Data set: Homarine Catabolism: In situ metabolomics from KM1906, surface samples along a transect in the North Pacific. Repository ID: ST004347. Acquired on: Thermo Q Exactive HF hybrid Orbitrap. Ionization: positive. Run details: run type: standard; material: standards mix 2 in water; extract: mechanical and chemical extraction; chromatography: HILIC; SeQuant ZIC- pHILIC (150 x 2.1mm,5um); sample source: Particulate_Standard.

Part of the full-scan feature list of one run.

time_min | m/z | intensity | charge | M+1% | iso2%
9.66 | 334.150 | 1.6e5 | - | - | -
9.70 | 169.986 | 2.1e5 | - | - | -
9.70 | 184.170 | 1.8e5 | - | - | -
9.71 | 594.155 | 3.0e5 | - | - | -
9.71 | 306.118 | 2.0e5 | - | - | -
9.73 | 194.118 | 2.7e5 | - | - | -
9.73 | 572.173 | 2.0e5 | - | - | -
9.74 | 218.139 | 8.3e5 | 1 | 8 | -
9.75 | 249.035 | 1.8e5 | - | - | -
9.77 | 162.112 | 5.6e6 | 1 | 8 | -
9.77 | 431.116 | 7.2e5 | 1 | 23 | -
9.77 | 305.030 | 2.1e5 | - | - | -
9.77 | 204.053 | 1.7e5 | - | - | -
9.79 | 227.052 | 2.0e7 | 1 | 9 | 1
9.79 | 651.222 | 6.3e5 | 1 | 35 | 7
9.79 | 263.111 | 3.1e5 | - | - | -
9.79 | 148.004 | 3.1e5 | - | - | -
9.79 | 121.069 | 3.0e5 | - | - | -
9.80 | 135.047 | 7.9e7 | 1 | 5 | 5
9.80 | 241.129 | 1.8e7 | - | - | -
9.80 | 425.176 | 2.5e6 | 1 | 18 | -
9.80 | 136.047 | 6.2e5 | - | - | -
9.82 | 243.027 | 6.1e5 | - | - | -
9.82 | 63.027 | 3.4e5 | - | - | -
9.82 | 167.048 | 2.3e5 | - | - | -
9.83 | 126.022 | 5.6e6 | 1 | 2 | -
9.85 | 222.097 | 3.6e6 | 1 | 9 | 2
9.85 | 87.045 | 2.6e6 | 1 | 5 | -
9.85 | 205.071 | 2.6e6 | 1 | 9 | -
9.85 | 119.034 | 2.1e6 | - | - | -
9.85 | 250.128 | 1.9e6 | 1 | 12 | -
9.85 | 242.133 | 1.9e6 | - | - | -
9.85 | 101.024 | 1.2e6 | 1 | 6 | -
9.85 | 234.077 | 5.7e5 | - | - | -
9.85 | 438.141 | 3.2e5 | - | - | -
9.86 | 242.126 | 2.5e5 | - | - | -
9.88 | 128.018 | 2.7e5 | - | - | -
9.88 | 105.055 | 2.0e5 | - | - | -
9.89 | 273.137 | 3.0e5 | - | - | -
9.89 | 481.153 | 2.1e5 | - | - | -
9.89 | 308.134 | 1.7e5 | - | - | -
9.89 | 488.177 | 1.6e5 | - | - | -
9.92 | 144.102 | 7.9e5 | 1 | 9 | -
9.92 | 471.070 | 2.2e5 | - | - | -
9.94 | 272.134 | 2.3e6 | - | - | -
9.94 | 255.107 | 8.6e5 | - | - | -
9.94 | 93.055 | 3.2e5 | - | - | -
9.94 | 493.051 | 1.8e5 | - | - | -
9.95 | 277.089 | 1.5e7 | 1 | 10 | 2
9.95 | 346.055 | 4.9e6 | 1 | 10 | -
9.95 | 213.073 | 5.5e5 | - | - | -
9.95 | 293.063 | 4.6e5 | 1 | 11 | -
9.95 | 241.068 | 2.7e5 | - | - | -
9.95 | 191.091 | 1.6e5 | - | - | -
9.98 | 368.037 | 4.6e5 | - | - | -
10.00 | 300.165 | 8.0e5 | 1 | 15 | -
10.07 | 220.064 | 5.0e6 | - | - | -
10.07 | 222.060 | 2.5e5 | 1 | 12 | -
10.12 | 221.067 | 4.3e5 | 1 | 8 | 7
10.14 | 90.055 | 1.1e7 | 1 | 3 | -
10.14 | 340.036 | 4.0e5 | 1 | 6 | -
10.37 | 666.132 | 1.6e6 | 1 | 24 | -
10.37 | 688.114 | 2.7e5 | - | - | -
10.45 | 227.053 | 4.5e5 | 1 | 8 | -
10.45 | 158.118 | 2.5e5 | 1 | 12 | -
10.48 | 407.166 | 1.8e5 | - | - | -
10.63 | 211.058 | 1.9e5 | - | - | -
10.64 | 125.071 | 1.6e5 | - | - | -
10.66 | 199.997 | 4.6e5 | - | - | -
10.69 | 138.022 | 1.6e5 | - | - | -
10.72 | 156.033 | 4.7e6 | 1 | 4 | -
10.72 | 178.015 | 1.2e6 | 1 | 4 | 5
10.75 | 219.048 | 1.2e6 | 1 | 7 | 2
10.75 | 207.105 | 4.8e5 | - | - | -
10.77 | 112.062 | 1.7e5 | - | - | -
10.86 | 110.027 | 1.3e6 | - | - | -
10.86 | 117.055 | 5.2e5 | 1 | 6 | -
10.88 | 179.074 | 5.7e6 | 1 | 7 | 4
10.97 | 209.042 | 1.6e5 | - | - | -
11.03 | 61.040 | 3.6e5 | - | - | -
11.06 | 146.118 | 2.4e7 | 1 | 7 | -
11.06 | 128.954 | 4.1e5 | - | - | -
11.08 | 159.076 | 1.3e7 | - | - | -
11.08 | 87.045 | 2.1e6 | 1 | 5 | -
11.08 | 111.092 | 1.6e5 | - | - | -
11.09 | 268.014 | 2.1e5 | - | - | -
11.11 | 230.102 | 3.5e5 | 1 | 13 | -
11.12 | 348.070 | 2.5e6 | 1 | 11 | 2
11.12 | 160.080 | 8.9e5 | 1 | 9 | -
11.12 | 370.052 | 4.0e5 | 1 | 11 | -
11.12 | 203.115 | 2.0e5 | - | - | -
11.17 | 426.048 | 2.4e5 | - | - | -
11.23 | 110.072 | 4.7e5 | - | - | -
11.26 | 88.040 | 9.7e5 | - | - | -
11.27 | 148.060 | 9.8e6 | 1 | 5 | 1
11.29 | 367.094 | 1.1e6 | - | - | -
11.29 | 332.562 | 4.9e5 | 2 | 25 | -
11.30 | 664.117 | 2.5e6 | 1 | 25 | 6
11.35 | 210.087 | 5.1e5 | 1 | 9 | -
11.35 | 686.099 | 3.4e5 | - | - | -
